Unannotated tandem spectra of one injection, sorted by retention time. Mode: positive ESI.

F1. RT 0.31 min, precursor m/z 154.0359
[
149.0082  10
148.0272  17
140.0029  7
131.0200  8
130.0167  100
125.0114  7
120.0325  19
112.0062  10
107.0009  32
102.0220  58
100.0244  11
88.9903  13
84.0115  9
70.9800  5
]

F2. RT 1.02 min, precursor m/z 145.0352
[
122.0193  68
121.9661  5
120.9809  11
102.9703  23
97.0076  5
84.9598  100
56.9653  4
]

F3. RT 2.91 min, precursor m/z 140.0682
[
140.0683  100
116.9728  16
116.9657  5
116.0021  4
114.0890  5
111.9685  4
98.9840  7
97.9914  4
74.0967  57
56.9653  77
]

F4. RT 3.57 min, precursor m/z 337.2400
[
337.2378  100
319.2254  10
175.1119  12
157.1016  12
147.1158  11
145.1017  12
143.0860  10
141.1274  14
135.1162  12
135.0807  8
131.0851  9
119.0855  13
109.1012  12
109.0652  9
107.0857  12
99.0806  11
95.0857  16
93.0693  9
83.0858  8
81.0701  29
71.0858  12
57.0704  11
]

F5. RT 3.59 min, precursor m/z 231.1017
[
231.1025  100
221.1852  1
216.0790  3
190.0981  2
189.1139  3
173.1161  1
159.1183  1
149.0720  3
148.0871  3
140.0980  1
104.9891  1
81.0698  1
71.0860  3
57.0703  2
57.0184  1
52.9854  1
]

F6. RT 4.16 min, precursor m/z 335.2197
[
335.2165  100
317.2108  13
304.3321  7
289.2126  8
271.2052  11
257.1911  8
232.8568  7
188.0068  6
161.1315  8
121.1019  6
109.1015  11
107.0860  9
97.1016  6
93.0699  7
90.9970  6
81.0702  7
80.9482  9
72.0439  6
71.0859  8
58.8917  6
57.0705  7
54.9940  5
]

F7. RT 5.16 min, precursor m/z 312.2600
[
312.2586  100
184.8887  4
133.0861  3
111.1163  2
109.1008  2
98.9384  2
97.1010  2
95.0852  2
89.0598  2
83.0854  2
80.9480  4
73.0286  2
71.0859  2
59.0603  2
57.0704  4
]

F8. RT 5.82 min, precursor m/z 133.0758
[
133.0760  39
123.9651  8
118.9678  7
117.9595  18
107.0131  6
101.0109  5
99.0061  13
98.0073  72
97.0101  6
90.0008  20
89.0021  100
88.0044  11
86.0965  14
64.9279  7
]

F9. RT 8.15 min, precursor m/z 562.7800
[
226.9514  18
158.9642  53
90.9767  100
]

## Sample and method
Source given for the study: environmental samples
Acquired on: Q Exactive
Preparation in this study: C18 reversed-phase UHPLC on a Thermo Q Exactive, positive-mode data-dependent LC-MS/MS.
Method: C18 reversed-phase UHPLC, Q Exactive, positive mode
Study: EMP 500 Metabolomics
